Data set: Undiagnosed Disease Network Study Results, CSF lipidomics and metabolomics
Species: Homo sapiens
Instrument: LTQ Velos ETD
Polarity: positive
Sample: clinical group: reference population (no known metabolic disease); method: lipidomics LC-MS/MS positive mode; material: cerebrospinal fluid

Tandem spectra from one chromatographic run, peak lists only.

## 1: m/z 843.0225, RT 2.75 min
514.9967,16.6 | 597.0333,5.2 | 678.1841,8.3 | 679.0504,100.0 | 760.9715,43.3

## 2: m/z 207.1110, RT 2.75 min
64.9029,7.1 | 109.1320,2.7 | 121.1625,24.2 | 130.9917,4.8 | 133.0933,19.9 | 143.1052,3.3
147.1441,12.4 | 149.1053,19.3 | 151.1558,17.4 | 161.1106,43.5 | 164.1730,16.5 | 165.0916,44.7
166.1421,5.2 | 174.9520,3.7 | 177.1857,3.6 | 178.2101,5.5 | 179.1819,19.3 | 189.2302,100.0

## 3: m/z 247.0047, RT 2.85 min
104.9477,100.0 | 124.1276,2.3 | 127.0675,3.7 | 165.1165,3.5 | 187.1547,2.8 | 189.1369,2.7
201.0432,4.3 | 203.1395,2.1 | 205.0976,2.9 | 214.1472,4.0 | 219.1452,5.7 | 229.1679,13.7

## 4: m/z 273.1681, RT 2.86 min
133.1007,100.0 | 145.0909,6.0 | 171.1720,5.3 | 191.1408,16.7 | 199.1968,8.4 | 201.1057,5.5
203.2118,5.4 | 205.0681,9.2 | 209.0529,25.7 | 213.1451,12.6 | 215.0486,15.1 | 227.2178,31.9
229.2264,6.6 | 230.1773,7.4 | 241.0856,14.4 | 245.2078,13.7 | 255.1483,85.9 | 256.1469,17.8

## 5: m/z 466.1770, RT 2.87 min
115.0766,2.9 | 154.1723,2.6 | 180.9786,7.4 | 227.7486,2.5 | 241.1732,2.8 | 323.9972,2.9
337.0249,21.7 | 341.7077,2.9 | 393.0872,100.0 | 449.1432,5.9 | 460.9586,2.6

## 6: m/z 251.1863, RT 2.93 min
59.0170,30.7 | 101.1017,5.4 | 117.0349,74.9 | 123.0627,16.2 | 135.1452,15.3 | 167.1710,5.8
175.1480,66.4 | 177.0833,5.5 | 187.1661,5.6 | 191.2012,12.6 | 193.0770,23.9 | 195.1259,5.5
205.1135,8.5 | 209.1118,20.5 | 215.2547,15.8 | 219.1200,6.1 | 223.1659,14.9 | 233.1558,100.0

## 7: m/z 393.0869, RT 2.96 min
305.1997,2.3 | 317.0903,7.3 | 333.0793,6.6 | 335.2437,2.5 | 337.0317,100.0 | 347.4108,2.2
349.0898,6.4 | 357.3326,2.1 | 361.2207,2.8 | 366.9677,3.4 | 375.2169,28.1 | 376.2018,3.6

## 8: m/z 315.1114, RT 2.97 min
103.9552,11.8 | 121.0651,26.6 | 132.0131,11.7 | 146.0938,19.1 | 180.9443,12.0 | 187.1123,100.0
253.1897,12.2 | 255.1170,23.5 | 255.1550,32.1 | 269.1915,38.4 | 283.1086,21.6 | 297.1849,45.2
315.1104,43.3

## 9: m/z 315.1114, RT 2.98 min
169.0905,6.5 | 187.1892,21.7 | 189.2130,5.4 | 209.1737,6.4 | 217.2635,8.9 | 227.1862,10.3
255.1700,29.5 | 256.1118,5.1 | 257.1865,10.3 | 269.1444,53.1 | 271.1573,5.5 | 272.2838,5.4
273.2297,14.2 | 279.2557,9.2 | 283.1738,25.8 | 287.2277,14.7 | 297.1055,100.0 | 298.2547,12.7

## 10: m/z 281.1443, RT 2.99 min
204.0774,2.5 | 205.1075,16.4 | 206.1080,14.9 | 220.1232,9.2 | 221.1221,18.3 | 248.1336,47.9
249.1053,100.0 | 263.1401,9.8

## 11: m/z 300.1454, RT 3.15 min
99.1206,9.5 | 146.1444,3.6 | 150.1797,3.3 | 167.1077,3.3 | 168.0582,3.0 | 179.1104,3.5
240.1753,17.6 | 241.0429,72.0 | 242.1621,3.0 | 254.3094,5.4 | 256.0935,3.9 | 259.1196,26.4
264.2577,2.7 | 265.1410,4.7 | 268.2382,7.2 | 272.2834,35.2 | 282.2175,33.9 | 283.1437,100.0

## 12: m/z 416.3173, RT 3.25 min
172.1345,4.7 | 319.2324,4.6 | 339.1843,9.0 | 356.3100,12.7 | 357.1564,14.3 | 358.2720,5.0
371.3321,10.7 | 372.2153,6.2 | 373.1148,6.4 | 380.3576,4.3 | 381.2041,23.7 | 384.2532,6.2
397.1225,7.2 | 398.2123,34.0 | 399.1439,100.0

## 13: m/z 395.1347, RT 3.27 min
113.0651,11.6 | 185.0102,17.2 | 201.1165,9.7 | 224.2710,8.9 | 239.1138,9.7 | 243.0995,48.6
253.1406,9.6 | 275.1232,14.9 | 277.0603,12.3 | 301.1384,20.1 | 319.0972,86.2 | 331.1285,13.1
335.1666,26.7 | 351.1809,12.5 | 362.2076,11.2 | 363.1401,42.9 | 377.0802,100.0 | 378.0822,10.7

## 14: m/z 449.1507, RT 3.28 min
260.9931,10.0 | 307.0139,6.6 | 337.0251,32.2 | 393.0877,100.0

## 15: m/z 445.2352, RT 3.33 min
307.3568,4.5 | 384.9564,21.2 | 386.0518,5.2 | 387.1608,19.8 | 399.3035,8.2 | 400.9510,13.7
401.9276,6.1 | 403.1607,12.1 | 413.2675,9.9 | 417.4313,6.3 | 418.9990,9.4 | 422.2357,5.8
425.0979,6.1 | 426.2177,8.5 | 427.1634,76.1 | 428.2383,100.0 | 429.1141,47.7 | 436.6520,6.2

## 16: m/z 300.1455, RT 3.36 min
86.0789,4.7 | 212.1705,6.8 | 227.2013,4.4 | 240.0506,19.3 | 241.0485,85.0 | 241.9873,8.7
254.2166,13.3 | 255.2202,6.3 | 258.1652,9.1 | 258.9665,24.9 | 264.2283,16.9 | 265.2277,7.5
268.2802,17.8 | 269.2139,4.5 | 276.9063,8.7 | 281.3286,9.9 | 282.1277,56.4 | 283.1022,100.0

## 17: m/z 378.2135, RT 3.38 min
97.1229,7.5 | 98.9831,11.3 | 115.0459,8.3 | 123.0933,5.3 | 141.1168,7.0 | 155.0517,4.9
231.1622,4.8 | 248.2545,4.6 | 318.2262,16.9 | 319.0697,6.3 | 337.1290,7.3 | 343.2682,6.3
345.2316,4.5 | 346.3112,100.0 | 350.1866,5.2 | 360.1550,44.8 | 361.1922,22.0 | 362.0429,13.3

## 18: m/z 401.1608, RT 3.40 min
119.0631,5.6 | 247.1695,2.4 | 265.0788,100.0 | 299.1976,2.4 | 327.1460,3.2 | 341.1223,7.8
343.1463,3.1 | 345.1654,10.3 | 355.2800,2.6 | 357.0946,4.0 | 365.1697,2.8 | 383.1179,97.5
384.2311,16.9 | 392.8789,3.7 | 401.1637,10.8

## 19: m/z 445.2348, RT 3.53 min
313.2206,3.2 | 323.7455,3.4 | 381.2276,3.6 | 385.1942,18.3 | 387.3159,6.0 | 401.0614,12.7
403.1696,2.7 | 404.1866,5.7 | 409.4030,3.2 | 410.2079,3.9 | 412.9155,3.0 | 417.2006,2.8
418.6534,4.7 | 421.2475,5.3 | 426.3394,6.7 | 427.3588,50.7 | 428.3331,100.0 | 429.1291,20.2

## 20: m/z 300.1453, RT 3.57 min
195.1743,2.5 | 199.0874,3.0 | 200.0943,3.0 | 224.1214,2.5 | 236.2314,2.8 | 240.1836,13.2
241.0083,67.4 | 242.1529,7.5 | 243.1493,3.1 | 254.2681,7.7 | 255.2664,6.4 | 258.2361,11.5
258.9715,22.3 | 268.1860,7.5 | 269.1658,3.5 | 276.9594,3.7 | 282.1259,60.0 | 283.1429,100.0

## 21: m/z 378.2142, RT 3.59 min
99.1280,7.1 | 111.1392,5.0 | 113.1492,4.5 | 123.1035,6.8 | 141.1692,6.9 | 248.1762,3.0
315.2100,4.6 | 318.1152,10.8 | 320.0598,4.2 | 322.0643,4.3 | 332.3097,9.0 | 335.1441,2.5
337.0403,4.0 | 343.1868,5.7 | 346.3794,100.0 | 360.1631,41.7 | 361.2384,25.9 | 369.3252,2.7

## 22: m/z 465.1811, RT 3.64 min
331.0845,4.0 | 377.0989,2.9 | 387.1273,64.3 | 408.3249,3.1 | 409.0978,44.2 | 433.1147,100.0

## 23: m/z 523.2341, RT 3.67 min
345.3988,7.3 | 393.1853,8.3 | 403.1039,6.7 | 425.1663,6.4 | 435.0968,9.1 | 443.1529,10.8
449.1735,7.8 | 463.2192,28.1 | 465.1483,100.0 | 475.4340,8.3 | 479.0513,13.7 | 480.9618,8.2
487.2241,9.5 | 504.5597,6.7 | 505.3488,59.6 | 506.1623,24.1 | 513.5319,14.8 | 514.5378,23.3

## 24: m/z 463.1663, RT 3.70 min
275.0088,16.7 | 351.0401,18.1 | 407.1030,100.0 | 463.1672,55.4

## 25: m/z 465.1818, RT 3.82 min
331.1392,3.9 | 377.0875,2.5 | 387.1925,64.9 | 408.3108,2.9 | 409.1259,33.2 | 433.1357,100.0
433.8107,2.6

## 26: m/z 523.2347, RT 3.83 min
221.0880,3.7 | 421.2299,3.4 | 435.3180,5.1 | 441.1398,3.6 | 463.1642,23.9 | 464.0443,5.6
465.1682,100.0 | 466.0824,3.6 | 479.1096,11.9 | 481.0127,4.7 | 493.7640,5.2 | 502.8571,3.4
504.2509,4.7 | 505.2349,43.2 | 506.2153,16.7 | 514.2591,5.1 | 514.9304,5.9 | 517.2958,4.2

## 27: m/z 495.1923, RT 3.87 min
369.1921,12.2 | 415.2875,3.5 | 435.0730,2.1 | 439.1209,100.0 | 440.1494,3.9

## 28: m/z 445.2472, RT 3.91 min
165.8070,17.0 | 199.1969,16.9 | 201.2502,16.5 | 234.9088,73.3 | 252.9205,24.7 | 329.7230,14.8
422.6626,15.8 | 445.2434,100.0

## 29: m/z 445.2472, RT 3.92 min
216.9333,5.4 | 347.1711,10.5 | 355.1500,4.9 | 385.1424,20.6 | 386.0865,4.6 | 387.2841,5.8
389.1091,5.0 | 400.8422,6.9 | 402.9257,8.2 | 404.2765,10.9 | 410.2879,5.2 | 413.1591,9.2
415.0873,6.1 | 427.1264,75.8 | 428.3211,100.0 | 429.1014,35.1 | 435.9578,5.7 | 436.7804,7.3

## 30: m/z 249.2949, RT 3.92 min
109.1021,100.0 | 217.2686,6.3 | 231.1749,2.9 | 249.2949,4.8
